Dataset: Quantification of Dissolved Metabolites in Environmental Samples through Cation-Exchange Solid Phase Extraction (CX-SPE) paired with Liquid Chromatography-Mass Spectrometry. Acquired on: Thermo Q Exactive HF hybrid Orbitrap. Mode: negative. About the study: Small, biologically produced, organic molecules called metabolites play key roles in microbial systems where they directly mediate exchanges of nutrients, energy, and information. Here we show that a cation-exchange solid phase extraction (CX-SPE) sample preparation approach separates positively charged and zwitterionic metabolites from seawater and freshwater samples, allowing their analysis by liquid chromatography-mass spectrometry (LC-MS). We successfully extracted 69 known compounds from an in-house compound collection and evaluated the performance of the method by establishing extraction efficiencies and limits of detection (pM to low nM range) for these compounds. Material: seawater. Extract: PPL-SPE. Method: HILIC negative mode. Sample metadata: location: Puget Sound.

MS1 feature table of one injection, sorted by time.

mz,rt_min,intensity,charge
76.981,16.77,6.4e4,-
61.017,16.79,1.3e5,-
119.035,16.80,4.5e4,-
61.017,16.82,2.4e5,-
212.235,16.82,4.9e4,-
134.985,16.83,1.3e5,-
158.072,16.83,8.5e4,-
212.132,16.83,7.5e4,-
392.863,16.83,4.6e4,-
215.019,16.88,5.9e4,-
240.089,16.90,4.7e4,-
61.027,16.93,6.5e4,-
155.959,16.93,5.6e4,-
96.976,17.01,3.2e5,-
61.115,17.03,1.0e5,-
206.046,17.03,4.6e4,-
61.115,17.08,9.7e4,-
227.020,17.09,5.7e4,-
108.056,17.11,1.3e5,-
93.028,17.11,4.3e4,-
119.035,17.13,4.6e4,-
112.003,17.13,4.4e4,-
178.073,17.14,4.6e4,-
157.011,17.21,6.5e4,-
212.019,17.22,5.8e4,-
61.115,17.27,1.0e5,-
211.912,17.29,5.0e4,-
117.020,17.30,8.9e4,-
212.015,17.30,5.7e4,-
160.070,17.30,4.5e4,-
89.013,17.32,1.3e5,-
107.037,17.32,8.6e4,-
126.030,17.32,5.1e4,-
267.100,17.32,4.5e4,-
61.027,17.34,6.5e4,-
131.043,17.39,4.5e4,-
158.054,17.40,4.6e4,-
61.017,17.43,2.5e5,-
209.009,17.43,1.6e5,-
61.004,17.43,4.6e4,-
197.083,17.43,4.2e4,-
212.236,17.45,4.5e4,-
181.072,17.52,4.3e4,-
61.017,17.53,2.5e5,-
225.089,17.53,1.2e5,-
211.912,17.53,6.0e4,-
226.073,17.53,5.2e4,-
135.055,17.55,1.3e5,-
193.073,17.55,9.8e4,-
115.029,17.55,7.4e4,-
204.089,17.55,7.0e4,-
115.014,17.55,6.9e4,-
246.100,17.55,5.3e4,-
201.089,17.55,5.1e4,-
182.057,17.55,5.0e4,-
227.105,17.55,4.9e4,-
109.003,17.55,4.4e4,-
239.140,17.55,4.3e4,-
119.024,17.56,1.7e5,-
143.035,17.56,7.7e4,-
137.046,17.56,7.6e4,-
212.132,17.56,6.1e4,-
157.011,17.56,6.0e4,-
267.100,17.58,6.3e4,-
94.040,17.58,5.5e4,-
227.023,17.58,5.0e4,-
231.088,17.58,4.8e4,-
61.998,17.60,7.0e4,-
61.027,17.61,6.7e4,-
212.877,17.63,4.8e4,-
96.976,17.65,2.9e5,-
61.115,17.65,1.2e5,-
61.027,17.68,6.0e4,-
123.030,17.71,5.4e4,-
215.094,17.71,4.3e4,-
61.001,17.73,2.6e5,-
140.046,17.73,1.4e5,-
76.003,17.73,1.0e5,-
117.020,17.73,8.5e4,-
149.054,17.73,6.6e4,-
177.041,17.73,6.4e4,-
158.055,17.73,5.1e4,-
244.084,17.73,4.6e4,-
114.935,17.81,7.4e4,-
61.017,17.82,9.9e4,-
61.001,17.87,1.8e5,-
114.935,17.92,8.1e4,-
61.009,17.92,4.3e4,-
154.971,17.94,1.8e5,-
212.018,17.94,6.7e4,-
112.050,17.94,4.9e4,-
110.939,17.94,4.2e4,-
61.115,17.95,1.0e5,-
328.925,18.03,1.7e5,-
61.017,18.05,1.4e5,-
214.081,18.07,2.1e5,-
176.941,18.07,9.6e4,-
232.950,18.08,4.8e4,-
79.956,18.08,4.5e4,-
61.115,18.13,1.5e5,-
136.948,18.18,7.8e4,-
141.030,18.18,5.2e4,-
94.040,18.18,5.1e4,-
267.100,18.18,4.6e4,-
123.066,18.18,4.5e4,-
178.073,18.18,4.3e4,-
117.020,18.20,1.2e5,-
257.116,18.20,5.2e4,-
114.935,18.21,8.0e4,-
61.027,18.31,6.9e4,-
125.899,18.31,6.4e4,-
336.868,18.38,5.0e4,-
114.935,18.39,8.7e4,-
212.133,18.39,6.4e4,-
414.845,18.39,4.7e4,-
61.017,18.41,1.6e5,-
61.115,18.41,1.2e5,-
143.035,18.42,9.4e4,-
144.019,18.42,4.5e4,-
206.068,18.42,4.5e4,-
269.116,18.42,4.3e4,-
212.017,18.47,6.7e4,-
157.086,18.47,4.3e4,-
227.025,18.49,5.7e4,-
61.004,18.50,4.5e4,-
157.011,18.54,7.2e4,-
61.017,18.55,2.2e5,-
61.027,18.55,8.5e4,-
94.040,18.55,6.1e4,-
220.084,18.55,4.9e4,-
223.073,18.55,4.9e4,-
114.935,18.59,7.9e4,-
227.021,18.60,4.5e4,-
181.051,18.62,5.2e4,-
114.935,18.65,6.5e4,-
242.176,18.67,4.3e4,-
212.132,18.71,6.8e4,-
116.933,18.73,5.8e4,-
227.025,18.73,4.9e4,-
114.935,18.80,9.3e4,-
127.050,18.84,1.1e5,-
61.027,18.86,6.5e4,-
90.970,18.89,1.6e5,-
225.004,18.89,1.3e5,-
98.035,18.89,1.0e5,-
94.040,18.89,6.1e4,-
212.016,18.91,5.6e4,-
153.066,18.92,4.5e4,-
61.115,18.94,1.3e5,-
114.935,18.96,8.3e4,-
143.070,19.02,4.4e4,-
61.017,19.04,2.5e5,-
61.027,19.04,5.7e4,-
212.019,19.05,5.5e4,-
146.046,19.05,4.2e4,-
169.833,19.09,4.7e4,-
61.002,19.10,7.6e4,-
173.969,19.14,5.9e4,-
114.935,19.17,8.3e4,-
94.040,19.20,6.0e4,-
134.864,19.20,5.3e4,-
61.009,19.22,4.3e4,-
61.115,19.23,1.6e5,-
138.030,19.23,1.3e5,-
61.017,19.23,1.3e5,-
211.277,19.23,6.1e4,-
212.877,19.23,6.0e4,-
158.016,19.23,5.6e4,-
268.925,19.23,4.7e4,-
137.035,19.25,2.1e5,-
114.935,19.25,9.5e4,-
234.100,19.25,5.4e4,-
179.093,19.25,4.6e4,-
206.068,19.25,4.3e4,-
227.024,19.28,4.7e4,-
84.990,19.31,4.5e4,-
96.976,19.33,3.2e5,-
141.000,19.33,1.5e5,-
61.027,19.33,7.2e4,-
157.011,19.33,7.1e4,-
113.035,19.35,2.0e5,-
251.105,19.36,4.6e4,-
224.094,19.38,5.4e4,-
231.088,19.38,4.8e4,-
211.062,19.38,4.4e4,-
74.993,19.39,2.7e5,-
225.004,19.41,7.4e4,-
61.115,19.43,1.1e5,-
61.003,19.46,7.4e4,-
214.081,19.48,2.0e5,-
176.065,19.48,4.3e4,-
187.073,19.48,4.3e4,-
124.039,19.48,4.3e4,-
61.996,19.49,2.7e5,-
117.020,19.49,9.9e4,-
206.068,19.49,4.6e4,-
242.176,19.49,4.6e4,-
314.886,19.51,1.0e5,-
211.912,19.51,7.1e4,-
276.901,19.51,6.8e4,-
